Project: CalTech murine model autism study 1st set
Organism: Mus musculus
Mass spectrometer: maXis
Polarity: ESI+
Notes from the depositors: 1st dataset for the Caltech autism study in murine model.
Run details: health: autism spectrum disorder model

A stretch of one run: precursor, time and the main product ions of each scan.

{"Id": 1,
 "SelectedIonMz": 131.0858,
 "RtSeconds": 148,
 "peaks": [[86.0966,0.20],[102.0879,0.04],[103.0604,0.07],[113.9598,0.13],[119.0146,0.08],[128.0237,0.08],[129.0355,0.11],[131.0879,1.00]]}

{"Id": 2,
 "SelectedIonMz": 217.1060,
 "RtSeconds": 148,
 "peaks": [[95.0159,0.05],[98.9761,0.04],[131.0116,0.08],[134.0151,0.05],[137.0912,0.05],[151.9371,0.05],[158.0831,0.06],[174.9540,0.11],[175.9913,0.04],[176.9853,0.03],[187.0506,0.08],[191.9945,0.05],[195.0167,0.05],[217.1036,1.00]]}

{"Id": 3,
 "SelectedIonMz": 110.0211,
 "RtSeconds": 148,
 "peaks": [[86.0057,0.11],[87.0043,1.00],[96.0095,0.24],[99.0143,0.31],[99.9511,0.12],[107.0210,0.08]]}

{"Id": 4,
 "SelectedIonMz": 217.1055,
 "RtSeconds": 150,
 "peaks": [[86.0602,0.09],[126.0331,0.10],[128.0948,0.10],[135.1572,0.09],[141.1025,0.08],[143.0884,0.08],[149.9973,0.07],[170.1235,0.08],[175.9021,0.06],[177.0087,0.08],[177.0437,0.12],[184.0218,0.10],[193.0031,0.10],[217.1059,1.00]]}

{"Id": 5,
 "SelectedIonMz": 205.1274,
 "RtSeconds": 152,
 "peaks": [[141.0740,0.08],[144.9700,0.08],[145.1042,0.07],[157.9781,0.08],[158.0024,0.08],[163.1228,0.17],[171.0686,0.08],[176.0032,0.09],[179.0358,0.08],[180.9698,0.06],[181.1308,0.06],[187.1140,0.16],[196.0438,0.09],[205.1274,1.00]]}

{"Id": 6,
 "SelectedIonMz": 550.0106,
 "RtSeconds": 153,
 "peaks": [[115.9602,0.17],[133.9709,0.30],[182.1275,0.14],[191.9913,0.14],[247.9341,0.12],[250.9094,0.13],[311.0170,0.12],[370.8789,0.13],[411.9402,0.13],[505.4234,0.12],[526.5103,0.36],[526.9998,1.00],[527.4966,0.13],[538.5079,0.23]]}

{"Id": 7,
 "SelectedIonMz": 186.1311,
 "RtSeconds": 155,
 "peaks": [[83.0866,0.24],[117.0730,0.29],[128.0532,0.32],[131.9826,0.29],[134.9513,0.26],[135.1221,0.30],[147.0877,0.24],[157.1022,0.25],[161.9186,0.28],[163.1168,1.00],[164.1185,0.30],[165.9918,0.36],[181.1280,0.77],[181.9824,0.26]]}

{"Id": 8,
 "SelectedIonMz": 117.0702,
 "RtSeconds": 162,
 "peaks": [[75.0271,0.07],[105.0259,0.07],[112.9930,0.06],[114.0348,0.06],[115.0563,0.16],[117.0713,1.00]]}

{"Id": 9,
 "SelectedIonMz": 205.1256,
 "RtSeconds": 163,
 "peaks": [[121.0312,0.05],[127.0935,0.06],[141.0294,0.06],[144.0666,0.06],[151.9767,0.05],[156.0787,0.07],[163.1167,0.10],[181.0040,0.05],[182.9720,0.05],[187.1134,0.23],[188.0630,0.03],[189.1021,0.05],[200.9834,0.05],[205.1269,1.00]]}

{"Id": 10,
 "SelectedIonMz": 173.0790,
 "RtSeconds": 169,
 "peaks": [[85.0999,0.09],[116.9604,0.10],[131.9315,0.25],[132.0867,0.10],[133.9239,0.05],[148.9722,0.10],[149.0218,0.20],[149.9373,0.13],[155.9676,0.07],[160.0590,0.20],[173.0790,1.00]]}

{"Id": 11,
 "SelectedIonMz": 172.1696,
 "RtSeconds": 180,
 "peaks": [[115.0769,0.05],[129.0865,0.02],[131.0695,0.03],[131.9297,0.10],[147.9456,0.03],[149.0128,0.04],[149.9436,0.09],[152.1596,0.06],[154.9675,0.02],[172.1705,1.00]]}

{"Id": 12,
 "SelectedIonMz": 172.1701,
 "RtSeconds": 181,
 "peaks": [[95.0478,0.06],[127.9687,0.08],[130.0632,0.10],[147.9474,0.04],[149.9395,0.05],[160.0125,0.05],[172.1720,1.00]]}

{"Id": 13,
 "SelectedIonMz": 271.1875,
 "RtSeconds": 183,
 "peaks": [[109.0999,0.05],[116.9686,0.09],[123.0451,0.08],[124.0806,0.05],[135.0767,0.06],[143.0642,0.06],[149.1303,0.06],[156.1128,0.08],[183.0989,0.07],[195.1394,0.05],[209.0843,0.05],[251.2008,0.05],[255.1625,0.30],[271.1899,1.00]]}

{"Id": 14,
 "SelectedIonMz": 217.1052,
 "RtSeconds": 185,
 "peaks": [[81.0722,0.05],[118.9650,0.06],[133.9242,0.06],[135.9283,0.10],[150.9643,0.12],[152.9372,0.06],[157.9785,0.08],[174.9574,0.11],[176.9461,0.05],[192.9725,0.15],[195.0057,0.07],[211.9262,0.06],[212.9508,0.09],[217.1040,1.00]]}

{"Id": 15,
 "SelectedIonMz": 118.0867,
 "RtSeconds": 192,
 "peaks": [[76.9318,0.07],[118.0864,1.00]]}

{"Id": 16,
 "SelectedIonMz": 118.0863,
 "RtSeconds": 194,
 "peaks": [[85.9460,0.06],[94.9427,0.08],[104.0174,0.09],[118.0880,1.00]]}

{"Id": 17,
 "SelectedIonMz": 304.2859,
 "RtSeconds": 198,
 "peaks": [[115.8767,0.13],[116.0005,0.14],[122.0832,0.11],[161.1324,0.20],[174.0809,0.14],[186.9070,0.12],[220.8928,0.17],[243.9741,0.13],[256.2628,0.39],[257.0599,0.12],[258.9865,0.11],[288.9338,0.15],[301.0563,0.11],[304.2875,1.00]]}

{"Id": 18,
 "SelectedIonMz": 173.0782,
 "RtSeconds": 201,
 "peaks": [[117.0655,0.08],[127.9663,0.09],[131.9292,0.08],[143.9700,0.08],[149.9471,0.10],[151.9330,0.09],[153.9618,0.09],[155.9830,0.07],[156.9744,0.12],[158.0900,0.10],[167.9528,0.10],[167.9677,0.08],[170.0045,0.11],[173.0789,1.00]]}

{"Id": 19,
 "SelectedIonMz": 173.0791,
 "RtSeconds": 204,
 "peaks": [[125.9630,0.08],[130.9554,0.09],[131.9297,0.13],[132.0000,0.09],[132.9615,0.08],[150.0115,0.06],[150.9718,0.15],[151.9417,0.06],[155.9743,0.16],[156.9798,0.09],[159.1048,0.08],[160.9812,0.10],[173.0792,1.00]]}

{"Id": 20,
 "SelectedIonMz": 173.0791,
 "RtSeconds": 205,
 "peaks": [[104.0118,0.12],[116.9715,0.09],[129.0666,0.09],[141.9473,0.08],[143.9760,0.09],[148.9720,0.09],[149.9384,0.14],[149.9542,0.10],[150.0144,0.18],[151.9372,0.10],[155.1205,0.10],[163.0536,0.16],[171.0784,0.13],[173.0806,1.00]]}

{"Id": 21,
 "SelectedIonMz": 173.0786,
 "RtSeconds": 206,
 "peaks": [[90.9005,0.06],[129.0739,0.11],[131.9294,0.09],[132.0044,0.17],[133.9270,0.10],[141.9635,0.07],[149.9434,0.11],[150.9154,0.05],[155.9628,0.10],[155.9771,0.13],[167.9710,0.13],[169.9512,0.08],[173.0780,1.00]]}

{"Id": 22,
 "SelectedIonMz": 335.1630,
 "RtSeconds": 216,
 "peaks": [[162.9030,0.08],[219.9243,0.10],[247.1177,0.08],[275.9018,0.10],[278.8362,0.12],[285.9992,0.11],[292.8997,0.18],[309.1165,0.11],[320.0794,0.14],[333.1034,0.06],[333.1592,0.07],[333.2117,0.10],[335.1617,1.00]]}

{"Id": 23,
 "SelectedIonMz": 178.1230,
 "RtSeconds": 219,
 "peaks": [[91.0575,0.07],[94.8996,0.06],[119.0500,0.14],[119.0874,0.07],[124.9432,0.05],[128.9643,0.05],[128.9830,0.07],[131.0009,0.08],[136.9238,0.04],[154.9629,0.04],[155.9272,0.04],[158.9616,0.05],[164.9771,0.08],[178.1237,1.00]]}

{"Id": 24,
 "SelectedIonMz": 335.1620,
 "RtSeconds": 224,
 "peaks": [[130.9982,0.08],[177.1068,0.10],[198.8992,0.07],[227.2050,0.08],[229.1212,0.10],[264.9011,0.07],[281.2503,0.07],[292.9492,0.07],[294.8651,0.07],[296.9073,0.10],[304.1289,0.09],[306.9756,0.09],[327.8477,0.10],[335.1600,1.00]]}

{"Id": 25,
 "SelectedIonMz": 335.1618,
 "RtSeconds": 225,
 "peaks": [[83.0190,0.08],[125.0702,0.07],[156.9259,0.06],[218.7623,0.06],[227.1994,0.14],[239.9490,0.09],[259.1566,0.09],[264.0758,0.11],[285.0724,0.08],[298.8740,0.09],[299.1980,0.08],[310.8808,0.10],[333.1191,0.07],[335.1652,1.00]]}

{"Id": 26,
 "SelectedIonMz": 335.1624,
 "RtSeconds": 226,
 "peaks": [[83.0855,0.11],[147.1189,0.12],[149.0018,0.06],[167.9578,0.12],[201.0166,0.10],[201.8650,0.07],[218.9092,0.09],[254.8656,0.07],[256.1394,0.15],[285.8811,0.09],[300.1066,0.07],[311.9069,0.12],[333.1844,0.19],[335.1623,1.00]]}

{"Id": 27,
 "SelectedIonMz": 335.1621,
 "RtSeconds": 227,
 "peaks": [[95.0845,0.06],[195.9113,0.04],[204.8851,0.04],[231.1364,0.04],[251.0506,0.06],[260.9495,0.06],[263.8774,0.05],[267.0237,0.09],[273.1138,0.04],[293.0101,0.06],[293.8235,0.05],[305.1186,0.04],[333.1994,0.07],[335.1639,1.00]]}

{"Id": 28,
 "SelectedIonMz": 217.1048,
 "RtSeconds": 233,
 "peaks": [[116.9721,0.07],[133.9309,0.10],[134.8853,0.10],[151.9742,0.06],[180.9152,0.07],[193.9941,0.10],[194.0708,0.12],[201.1657,0.11],[211.0157,0.07],[217.1042,1.00]]}

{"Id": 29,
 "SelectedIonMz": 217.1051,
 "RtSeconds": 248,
 "peaks": [[86.9747,0.08],[151.9386,0.04],[165.9300,0.07],[174.9554,0.13],[192.9743,0.11],[195.0145,0.16],[203.2244,0.08],[217.1041,1.00]]}

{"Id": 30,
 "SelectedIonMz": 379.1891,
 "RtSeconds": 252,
 "peaks": [[111.0382,0.08],[159.0266,0.08],[205.0835,0.09],[230.9550,0.05],[267.0575,0.07],[294.8961,0.06],[301.0143,0.08],[315.9819,0.10],[327.7943,0.08],[333.1558,0.06],[334.2822,0.08],[362.3013,0.09],[363.3189,0.07],[379.1913,1.00]]}

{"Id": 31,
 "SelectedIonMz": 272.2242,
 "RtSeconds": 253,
 "peaks": [[90.0559,1.00],[99.0268,0.07],[142.9405,0.09],[178.9987,0.08],[187.9917,0.08],[207.9939,0.08],[222.0200,0.08],[226.1449,0.09],[236.9516,0.07],[239.2429,0.13],[240.9831,0.13],[242.9579,0.09],[250.9409,0.12],[272.2203,0.30]]}

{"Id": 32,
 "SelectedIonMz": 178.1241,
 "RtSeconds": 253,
 "peaks": [[107.0644,0.14],[119.0482,0.11],[135.9253,0.06],[137.9615,0.11],[149.0138,0.07],[158.9610,0.10],[159.9727,0.09],[160.9850,0.13],[161.0997,0.10],[178.1226,1.00]]}

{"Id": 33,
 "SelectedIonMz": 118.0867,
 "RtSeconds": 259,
 "peaks": [[117.0708,0.29],[117.9588,0.25],[118.0858,1.00],[118.1100,0.07]]}

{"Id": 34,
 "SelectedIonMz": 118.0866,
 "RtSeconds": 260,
 "peaks": [[78.9993,0.16],[118.0876,1.00]]}

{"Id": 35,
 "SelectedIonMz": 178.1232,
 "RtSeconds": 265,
 "peaks": [[97.9924,0.05],[115.0596,0.08],[119.0486,0.05],[149.0129,0.04],[150.0161,0.03],[151.9647,0.06],[153.9341,0.04],[154.9324,0.12],[155.9778,0.05],[158.8443,0.09],[174.9963,0.04],[178.1246,1.00]]}

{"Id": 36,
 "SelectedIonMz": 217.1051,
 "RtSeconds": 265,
 "peaks": [[115.9588,0.06],[116.9737,0.08],[131.0853,0.10],[154.0739,0.04],[154.9337,0.06],[171.9428,0.04],[173.0782,0.06],[174.9030,0.07],[176.0852,0.10],[187.9981,0.08],[194.9931,0.06],[198.1215,0.06],[217.1048,1.00]]}

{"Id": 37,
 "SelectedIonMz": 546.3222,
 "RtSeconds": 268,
 "peaks": [[86.0861,0.13],[95.0843,0.18],[142.0338,0.19],[146.0061,0.15],[149.9527,0.13],[170.0275,0.15],[179.0521,0.25],[215.0447,0.14],[233.0614,0.14],[355.0824,0.13],[436.9980,0.13],[438.7931,0.14],[481.4676,0.14],[546.3194,1.00]]}

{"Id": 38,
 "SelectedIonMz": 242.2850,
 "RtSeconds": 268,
 "peaks": [[85.0977,0.12],[131.0000,0.09],[138.1312,0.06],[177.0159,0.11],[177.9552,0.05],[194.0125,0.07],[196.0219,0.10],[199.9820,0.10],[201.9489,0.05],[206.0711,0.08],[213.0074,0.05],[218.9892,0.07],[230.9179,0.10],[242.2863,1.00]]}

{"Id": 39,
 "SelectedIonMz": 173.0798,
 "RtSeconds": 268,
 "peaks": [[116.0488,0.11],[130.9431,0.10],[131.9342,0.24],[132.9613,0.08],[138.9572,0.07],[149.9370,0.05],[149.9591,0.10],[155.9759,0.09],[173.0780,1.00]]}

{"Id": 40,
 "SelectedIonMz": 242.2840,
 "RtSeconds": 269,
 "peaks": [[91.0621,0.09],[142.1580,0.06],[162.9061,0.07],[171.9423,0.09],[172.9230,0.08],[176.8949,0.04],[177.9587,0.09],[179.0878,0.09],[195.0182,0.18],[229.9501,0.07],[230.8826,0.05],[242.2857,1.00]]}

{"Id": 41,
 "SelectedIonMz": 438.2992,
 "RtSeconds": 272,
 "peaks": [[122.1041,0.08],[156.8914,0.11],[184.8596,0.08],[266.2838,0.52],[267.2921,0.10],[284.2975,0.13],[285.2991,0.07],[289.9260,0.11],[304.7845,0.08],[337.1962,0.08],[341.8846,0.09],[364.2581,0.10],[420.2634,0.10],[438.3008,1.00]]}

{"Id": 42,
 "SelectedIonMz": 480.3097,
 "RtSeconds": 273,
 "peaks": [[115.1140,0.11],[197.9999,0.11],[200.1101,0.10],[209.9443,0.11],[306.8868,0.12],[339.2839,0.56],[340.2959,0.12],[341.0982,0.19],[351.0500,0.12],[397.9937,0.10],[401.9236,0.13],[437.1277,0.12],[462.2845,0.14],[480.3127,1.00]]}

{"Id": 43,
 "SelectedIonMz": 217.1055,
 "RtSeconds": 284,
 "peaks": [[94.8983,0.07],[98.9864,0.06],[133.9298,0.15],[135.9257,0.10],[140.0606,0.08],[151.9322,0.09],[158.0073,0.05],[170.9833,0.11],[174.9545,0.11],[192.8716,0.07],[195.0189,0.06],[204.0627,0.07],[217.1043,1.00]]}

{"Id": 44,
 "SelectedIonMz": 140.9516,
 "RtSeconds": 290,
 "peaks": [[80.9474,0.08],[108.9670,0.10],[109.0136,0.06],[111.9740,0.07],[112.0301,0.06],[114.9838,0.06],[116.9735,0.06],[118.0221,0.06],[118.9680,0.20],[126.9479,0.06],[126.9724,0.25],[127.9699,0.06],[131.0187,0.06],[140.9525,1.00]]}

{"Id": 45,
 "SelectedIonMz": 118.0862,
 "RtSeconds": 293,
 "peaks": [[76.9321,0.10],[85.9499,0.15],[94.9418,0.13],[98.9792,0.15],[113.0218,0.12],[118.0874,1.00]]}

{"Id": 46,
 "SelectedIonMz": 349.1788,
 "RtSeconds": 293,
 "peaks": [[97.0309,0.59],[135.0111,0.67],[136.0643,0.85],[149.0133,0.87],[223.0321,0.95],[235.0891,0.82],[246.0698,0.69],[248.9301,0.80],[289.1068,0.69],[290.7874,1.00],[295.9688,0.85],[296.7887,0.56],[305.1340,0.64],[313.0535,0.80]]}

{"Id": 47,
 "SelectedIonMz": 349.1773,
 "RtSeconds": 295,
 "peaks": [[151.0959,0.07],[165.0110,0.07],[205.9545,0.11],[219.1001,0.08],[242.9023,0.10],[246.9451,0.07],[257.0089,0.09],[267.9442,0.07],[276.9346,0.08],[291.8079,0.08],[303.9066,0.07],[319.1524,0.10],[347.1712,0.12],[349.1788,1.00]]}

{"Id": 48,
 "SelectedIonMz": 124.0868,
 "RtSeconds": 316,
 "peaks": [[102.9431,0.11],[115.9625,0.14],[124.0888,1.00]]}

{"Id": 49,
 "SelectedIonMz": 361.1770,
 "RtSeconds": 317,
 "peaks": [[76.0781,0.09],[141.0590,0.09],[212.9467,0.07],[215.9025,0.08],[236.1586,0.10],[241.8516,0.08],[276.9610,0.08],[278.8338,0.07],[282.9323,0.11],[329.1511,0.12],[342.9400,0.10],[353.8338,0.08],[359.0768,0.09],[361.1768,1.00]]}

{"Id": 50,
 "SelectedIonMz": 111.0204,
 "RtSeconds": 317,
 "peaks": [[78.0020,0.15],[87.0064,0.86],[88.0052,0.77],[90.0858,0.18],[96.0117,0.53],[97.0105,1.00],[98.0113,0.17],[99.0126,0.63],[99.9546,0.11],[100.0135,0.31],[106.0145,0.65],[109.0171,0.25]]}

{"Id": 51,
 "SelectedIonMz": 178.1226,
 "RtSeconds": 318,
 "peaks": [[115.9639,0.09],[119.0510,0.11],[131.0052,0.11],[131.9983,0.10],[135.9312,0.07],[149.0048,0.12],[155.9727,0.14],[166.1375,0.08],[178.1249,1.00]]}

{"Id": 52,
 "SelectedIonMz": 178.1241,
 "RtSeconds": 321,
 "peaks": [[119.0498,0.07],[131.0814,0.05],[135.9292,0.06],[137.9297,0.03],[142.0644,0.05],[144.0170,0.07],[149.0111,0.07],[155.9296,0.06],[155.9685,0.09],[158.9647,0.07],[178.1234,1.00]]}

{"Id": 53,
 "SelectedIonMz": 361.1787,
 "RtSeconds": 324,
 "peaks": [[165.0221,0.07],[172.9547,0.05],[201.8542,0.05],[219.0611,0.07],[221.0943,0.05],[259.1647,0.06],[290.9091,0.05],[300.2960,0.05],[302.0395,0.06],[319.2092,0.05],[324.8031,0.14],[337.8557,0.07],[339.9740,0.08],[361.1756,1.00]]}

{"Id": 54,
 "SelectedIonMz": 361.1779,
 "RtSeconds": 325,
 "peaks": [[109.0961,0.10],[138.0176,0.08],[165.0025,0.12],[191.1447,0.08],[217.9468,0.09],[231.9080,0.10],[248.9380,0.07],[254.7820,0.16],[258.8649,0.11],[291.8185,0.14],[311.9035,0.12],[313.7609,0.09],[320.8906,0.08],[361.1800,1.00]]}

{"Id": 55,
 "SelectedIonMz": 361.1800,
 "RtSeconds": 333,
 "peaks": [[82.9444,0.07],[135.0293,0.11],[163.0709,0.06],[191.0653,0.08],[192.9288,0.09],[221.8732,0.09],[244.2106,0.13],[291.9519,0.09],[296.2429,0.10],[300.1112,0.07],[306.9361,0.19],[325.8101,0.11],[359.1451,0.07],[361.1786,1.00]]}

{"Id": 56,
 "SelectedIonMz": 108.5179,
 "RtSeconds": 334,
 "peaks": [[77.9971,1.00],[94.0164,0.67],[99.9469,0.36]]}

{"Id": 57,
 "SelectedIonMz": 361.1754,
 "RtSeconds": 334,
 "peaks": [[123.0918,0.09],[152.9534,0.07],[163.0742,0.07],[179.9448,0.09],[182.9521,0.11],[199.0737,0.08],[226.9495,0.10],[262.1289,0.09],[275.0337,0.06],[337.0025,0.06],[343.2022,0.07],[349.9376,0.07],[361.1772,1.00]]}

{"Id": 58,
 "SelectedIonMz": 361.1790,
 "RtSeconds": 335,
 "peaks": [[99.0432,0.10],[162.9215,0.09],[193.0881,0.12],[262.9230,0.08],[271.2012,0.09],[277.8989,0.11],[278.9523,0.09],[285.0250,0.14],[294.0759,0.10],[317.8794,0.12],[328.0969,0.15],[329.1493,0.09],[342.2545,0.11],[361.1775,1.00]]}

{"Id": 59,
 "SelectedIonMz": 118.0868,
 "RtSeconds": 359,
 "peaks": [[94.9464,0.07],[118.0862,1.00]]}

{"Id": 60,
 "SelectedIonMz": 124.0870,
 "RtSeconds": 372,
 "peaks": [[96.0026,0.15],[99.9486,0.10],[112.0275,0.10],[115.9611,0.07],[124.0885,1.00]]}
